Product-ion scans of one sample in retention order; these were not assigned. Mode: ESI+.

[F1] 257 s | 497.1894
5-20%: [87.091 143.091 183.074 193.111 229.102 233.014 277.108 318.121 365.201 395.253 443.280 457.197 461.246 478.251 495.263 495.337]
20-50%: [99.037 117.052 119.077 133.073 163.024 179.099 235.121 259.030 259.056 260.095 310.186 413.253 443.317 479.292 495.119 495.205 495.228]
>50%: [259.094 261.106 497.195]

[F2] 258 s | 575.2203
5-20%: [233.074 259.098 262.120 338.104 366.144]
20-50%: [365.135]
>50%: [261.106 337.100]

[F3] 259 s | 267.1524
<5%: [223.845]
5-20%: [137.098 221.119 225.095 233.098 249.109 249.137 250.199]
20-50%: [246.067]
>50%: [267.152]

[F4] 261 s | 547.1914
5-20%: [233.078 337.044]
20-50%: [338.105]
>50%: [337.106]

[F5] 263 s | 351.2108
<5%: [217.073 249.085 255.043 304.190 333.187 334.188]
5-20%: [133.098 153.086 157.048 183.140 241.106 289.112 315.168 315.207 349.173 349.221]
>50%: [351.210]

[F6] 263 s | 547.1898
<5%: [339.116 365.123]
5-20%: [233.080 337.042 338.109]
>50%: [337.102]

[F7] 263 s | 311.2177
5-20%: [95.077 111.070 127.071 155.102 161.087 163.101 165.116 169.117 177.132 177.946 187.132 199.140 209.038 209.089 218.963 222.105 227.125 242.046 245.175 251.140 273.171 276.200 277.189 285.111 293.132 309.211]
20-50%: [93.072 151.110 185.113 223.126 255.143 275.194 276.154 309.117]
>50%: [293.202 311.215]

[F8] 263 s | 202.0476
5-20%: [151.943 159.044 160.990 165.149 167.127]
20-50%: [86.033]
>50%: [202.045]

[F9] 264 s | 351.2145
<5%: [196.064 233.056 247.121 295.229 307.001 316.203 327.158 332.186]
5-20%: [99.081 105.035 183.103 184.072 189.080 202.122 221.111 225.152 241.075 268.166 269.168 285.083 285.142 287.224 289.140 291.174 309.142 319.146 324.920 332.255 333.159 335.218 342.192 344.152 349.161]
>50%: [351.212]

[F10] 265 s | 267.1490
20-50%: [134.064 189.078 191.137 207.169 249.192 250.194]
>50%: [97.091 147.114 249.150]

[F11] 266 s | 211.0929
<5%: [113.872]
5-20%: [82.037 104.984 111.037 150.064 193.163 194.116 194.170 211.092]
20-50%: [105.030 193.122]
>50%: [149.058]

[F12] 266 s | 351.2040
5-20%: [314.202 335.171]
20-50%: [99.044 150.099 178.143 179.162 199.181 209.181 223.117 252.084 252.142 282.115 285.102 291.164 296.225 306.189 313.225 315.142 334.207 335.286 349.264]
>50%: [156.099 167.020 181.105 187.080 216.070 237.108 247.107 271.088 299.111 335.212 339.142 349.100 349.167 349.193]

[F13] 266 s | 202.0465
<5%: [187.101]
5-20%: [111.080 153.020 159.942 173.107]
>50%: [202.046]

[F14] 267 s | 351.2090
<5%: [105.028 173.038 181.123 201.121 221.117 227.198 233.066 247.124 252.132 279.152 296.206 303.118 309.072 329.176 330.054 332.153 333.130 334.166 345.955 349.110 349.406]
5-20%: [284.090 349.184]
>50%: [351.208]

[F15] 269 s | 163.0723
20-50%: [105.034]
>50%: [163.073]

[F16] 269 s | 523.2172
5-20%: [183.108 207.100 209.132 219.102 233.059 245.946 256.965 259.051 269.148 272.127 273.204 283.147 299.932 311.271 318.155 321.911 336.133 337.104 348.227 365.277 366.115 387.217 393.221 403.165 463.198 464.151 480.108 489.313 506.342 507.505 507.954 520.298 521.239]
20-50%: [521.307 521.345]
>50%: [523.213]

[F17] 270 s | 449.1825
<5%: [118.077 139.113 165.100 187.104 217.122 227.097 227.123 241.133 247.125 254.008 333.104 334.102 353.250 378.291 391.130 405.119 408.997 411.237 430.198 445.859]
5-20%: [185.106 186.094 203.108 203.133 245.115 245.131 259.150 271.199 411.190 429.200 429.258 430.232 447.195 447.244 447.281]
>50%: [449.180]

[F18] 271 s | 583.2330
20-50%: [151.078 177.020 194.967 201.169 205.127 241.167 249.106 271.040 289.173 337.086 341.198 367.192 384.119 387.189 411.209 415.210 463.177 551.354 581.306]
>50%: [143.091 183.116 185.115 201.122 241.150 245.129 249.044 264.149 267.135 268.158 290.902 323.191 374.182 464.180 523.068 523.200 581.367]

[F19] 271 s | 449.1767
<5%: [210.146 223.028 301.096]
5-20%: [122.992 125.100 163.075 167.108 197.140 203.124 219.173 221.114 223.084 227.125 245.097 246.128 258.109 258.193 259.052 259.153 261.098 261.189 267.050 271.209 291.146 294.171 333.137 349.246 360.162 364.145 429.246 430.172 432.232 447.215 447.277 447.312]
>50%: [449.175]

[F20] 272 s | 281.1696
<5%: [198.064]
5-20%: [97.099 105.032 107.084 137.038 143.032 145.080 149.063 171.144 179.189 181.153 191.149 191.176 199.075 199.154 207.213 210.161 211.051 214.079 225.071 245.236 247.230 249.995 263.049 265.158 265.252 279.198 279.219]
>50%: [281.171]

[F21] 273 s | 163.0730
5-20%: [91.051 105.009 121.078 137.022]
20-50%: [105.033]
>50%: [163.073]

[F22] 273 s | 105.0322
5-20%: [104.996 105.071]
20-50%: [105.016]
>50%: [105.032]

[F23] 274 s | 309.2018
<5%: [161.093 289.171]
5-20%: [105.066 123.042 135.107 139.109 155.097 157.083 161.140 164.119 165.114 190.102 195.150 197.100 205.122 206.118 265.019 272.169 273.187 275.151 275.193 277.171 292.187]
20-50%: [291.200 307.187]
>50%: [309.201]

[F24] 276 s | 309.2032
5-20%: [85.059 95.075 101.060 107.081 109.106 132.090 135.084 155.100 161.123 165.100 175.102 176.112 177.122 186.040 191.116 193.080 193.120 195.133 207.127 209.151 241.045 244.160 271.123 275.163 275.196 283.000 290.171 292.180 292.207 307.100 307.134 307.203]
20-50%: [291.187 293.209 307.177]
>50%: [309.201]

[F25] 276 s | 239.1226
5-20%: [125.095 151.045 164.060 179.106 179.180 197.089 223.149]
20-50%: [105.030]
>50%: [163.074]

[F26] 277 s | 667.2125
<5%: [336.225 351.211 353.220 665.378]
5-20%: [338.107 354.056 365.132]
20-50%: [337.105 354.105]
>50%: [353.100]

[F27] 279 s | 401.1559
20-50%: [95.088 135.037 141.134 147.109 164.071 239.093 241.125 243.178 245.103 399.135]
>50%: [129.049 149.059 155.100 163.072 164.038 166.127 171.109 183.027 199.134 209.126 211.126 227.112 227.133 231.121 235.094 285.172 346.112 358.234 365.253 367.253 381.197 383.235 384.227 399.203 399.287 399.306]

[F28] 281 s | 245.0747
5-20%: [95.032 125.091 135.077 135.113 143.105 183.056 191.131]
>50%: [245.078]

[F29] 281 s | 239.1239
5-20%: [81.071 111.094 117.089 164.077 175.151 209.078 221.152 237.143]
20-50%: [105.032]
>50%: [163.073]

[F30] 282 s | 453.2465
5-20%: [94.056 113.094 143.109 149.024 177.094 179.175 193.107 195.074 234.732 247.132 249.031 262.086 267.041 279.176 324.147 342.180 353.120 353.201 375.116 375.197 379.168 381.200 383.138 416.247 433.069 433.253 434.240 435.256 436.233 437.251 450.238 451.204]
20-50%: [127.066 233.076 267.118]
>50%: [451.249]

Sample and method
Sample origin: Homo sapiens
Mass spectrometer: maXis
Run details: treatment: decomposition of donor body outdoors; material: skin swab; extract: 80% methanol; method: reverse phase C18, positive ESI, maXis II; clinical group: deceased
Project: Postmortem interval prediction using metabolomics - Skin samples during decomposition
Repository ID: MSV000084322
